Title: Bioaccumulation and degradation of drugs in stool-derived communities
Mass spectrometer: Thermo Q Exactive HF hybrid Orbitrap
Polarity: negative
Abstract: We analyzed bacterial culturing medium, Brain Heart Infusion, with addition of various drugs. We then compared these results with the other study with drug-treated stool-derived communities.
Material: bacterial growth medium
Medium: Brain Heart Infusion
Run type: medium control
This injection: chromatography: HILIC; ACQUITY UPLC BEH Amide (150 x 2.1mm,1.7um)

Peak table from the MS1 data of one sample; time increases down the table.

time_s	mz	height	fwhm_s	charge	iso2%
56	342.119	1.1e6	3	-	-
56	225.077	9.7e5	4	-	-
56	107.037	9.3e5	4	-	-
56	322.039	9.0e5	3	-	-
56	108.019	8.7e5	4	-	-
56	285.146	8.5e5	5	-	-
56	277.093	7.6e5	4	-	-
56	211.018	6.0e5	4	-	-
56	325.184	6.0e5	6	-	-
56	395.011	5.7e5	2	-	-
56	211.047	5.3e5	3	-	-
56	326.088	5.2e5	2	-	-
56	101.024	5.1e5	4	-	-
56	109.029	5.0e5	3	-	-
56	201.113	4.7e5	3	-	-
56	243.087	4.4e5	3	-	-
56	195.030	4.2e5	4	-	-
56	172.066	4.0e5	3	-	-
56	65.997	3.8e5	3	-	-
56	113.060	3.6e5	2	-	-
56	305.034	3.4e5	3	-	-
56	137.035	2.6e5	4	-	-
56	259.001	2.3e5	8	-	-
56	316.104	1.3e6	2	-	-
56	158.950	8.6e5	3	-	-
56	393.013	8.4e5	3	-	-
56	198.077	6.2e5	3	-	-
56	299.161	5.8e5	4	-	-
56	289.166	4.8e5	2	-	-
56	431.016	4.6e5	4	-	-
56	203.056	4.2e5	3	-	-
56	243.135	3.2e5	3	-	-
56	125.060	2.7e5	2	-	-
56	306.920	2.7e5	3	-	-
56	92.995	2.7e5	5	-	-
57	209.066	1.2e6	4	-	-
57	219.123	6.3e5	6	-	-
57	255.135	4.6e5	2	-	-
57	122.060	4.6e5	4	-	-
57	253.052	4.2e5	2	-	-
